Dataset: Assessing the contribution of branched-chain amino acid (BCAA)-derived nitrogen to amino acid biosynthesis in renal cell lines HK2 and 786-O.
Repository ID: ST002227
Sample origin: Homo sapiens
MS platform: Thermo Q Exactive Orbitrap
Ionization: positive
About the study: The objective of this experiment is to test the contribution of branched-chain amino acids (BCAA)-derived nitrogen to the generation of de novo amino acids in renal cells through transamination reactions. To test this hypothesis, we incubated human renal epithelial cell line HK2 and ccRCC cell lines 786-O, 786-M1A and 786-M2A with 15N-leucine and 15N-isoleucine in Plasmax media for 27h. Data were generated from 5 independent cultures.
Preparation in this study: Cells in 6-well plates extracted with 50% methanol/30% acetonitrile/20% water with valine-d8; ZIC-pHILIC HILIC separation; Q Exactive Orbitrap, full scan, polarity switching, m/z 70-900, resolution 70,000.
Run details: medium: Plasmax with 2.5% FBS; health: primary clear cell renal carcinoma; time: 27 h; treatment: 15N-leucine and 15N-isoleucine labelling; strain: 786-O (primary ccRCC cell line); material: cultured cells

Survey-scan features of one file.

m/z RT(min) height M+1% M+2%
144.982 0.72 8.9e6 5 44
234.076 1.32 4.3e6 6 5
724.523 1.41 2.5e6 45 21
748.525 1.41 2.2e6 53 -
680.477 1.41 1.6e6 47 -
674.462 1.43 3.0e6 41 -
716.516 1.43 1.7e6 44 -
391.283 1.45 9.4e7 28 4
149.023 1.45 1.2e7 9 -
744.549 1.45 6.6e6 41 -
413.264 1.45 2.7e6 30 -
656.491 1.45 2.7e6 30 -
714.533 1.45 2.0e6 41 -
615.721 1.45 1.5e6 - -
732.550 1.47 7.9e7 42 14
746.565 1.47 1.2e7 47 13
746.601 1.47 4.9e6 43 9
718.571 1.47 4.8e6 41 16
540.408 1.47 3.9e6 29 -
744.586 1.47 3.6e6 52 -
598.450 1.47 3.3e6 30 -
279.158 1.47 2.9e6 17 -
190.049 1.47 2.1e6 - -
81.394 1.47 1.9e6 - -
658.471 1.47 1.9e6 34 -
630.397 1.47 1.6e6 - -
690.497 1.47 1.5e6 47 -
728.518 1.47 1.5e6 - -
81.393 1.47 1.5e6 - -
494.346 1.47 1.5e6 - -
730.535 1.49 1.6e7 45 -
704.519 1.49 8.1e6 39 -
706.535 1.49 6.7e6 45 13
482.367 1.49 5.1e6 28 -
558.419 1.49 4.1e6 30 -
542.388 1.49 3.9e6 33 -
616.460 1.49 3.6e6 30 -
718.534 1.49 3.2e6 45 -
385.048 1.49 2.8e6 14 87
674.502 1.49 2.7e6 40 -
600.429 1.49 2.4e6 42 -
716.555 1.49 2.1e6 43 -
586.413 1.49 2.0e6 44 -
616.424 1.49 1.9e6 30 -
574.414 1.49 1.7e6 30 -
512.377 1.49 1.6e6 - -
556.403 1.49 1.6e6 46 -
630.439 1.49 1.5e6 31 -
703.571 1.51 9.4e6 42 13
394.205 1.51 6.7e6 23 -
500.377 1.51 4.8e6 24 -
484.346 1.51 4.6e6 23 -
424.325 1.51 4.0e6 20 -
454.336 1.51 3.1e6 23 -
498.362 1.51 3.1e6 34 -
528.372 1.51 2.6e6 26 -
500.341 1.51 2.4e6 27 -
558.383 1.51 2.1e6 35 -
701.556 1.51 2.0e6 43 -
572.398 1.51 1.9e6 28 -
516.372 1.51 1.6e6 26 -
678.504 1.51 1.5e6 37 -
422.237 1.51 1.5e6 - -
350.289 1.51 1.4e6 - -
327.007 1.54 5.2e7 10 97
331.001 1.54 1.5e7 11 11
397.257 1.54 7.4e6 22 -
250.999 1.54 5.2e6 - -
426.304 1.54 5.2e6 24 -
442.336 1.54 4.9e6 27 -
98.984 1.54 4.7e6 - -
440.320 1.54 3.3e6 26 -
252.996 1.54 3.2e6 - -
442.299 1.54 3.0e6 22 -
452.247 1.54 3.0e6 22 -
470.331 1.54 2.9e6 28 -
456.315 1.54 2.6e6 20 -
366.283 1.54 2.4e6 24 -
410.310 1.54 1.9e6 - -
458.331 1.54 1.9e6 - -
514.356 1.54 1.8e6 37 -
414.283 1.56 2.6e7 25 3
341.194 1.56 9.2e6 19 -
384.294 1.56 6.6e6 20 -
424.216 1.56 6.0e6 18 -
606.367 1.56 3.3e6 49 -
396.294 1.56 2.6e6 19 -
628.380 1.56 2.5e6 69 -
429.171 1.56 2.4e6 - -
672.405 1.56 2.2e6 67 -
140.010 1.56 2.1e6 - -
338.252 1.56 1.8e6 - -
367.267 1.56 1.8e6 - -
694.419 1.56 1.6e6 69 -
675.540 1.56 1.5e6 38 -
429.248 1.56 1.4e6 - -
273.064 1.58 1.1e7 10 31
309.226 1.58 6.6e6 16 7
419.238 1.58 3.8e6 27 -
326.252 1.58 3.4e6 - -
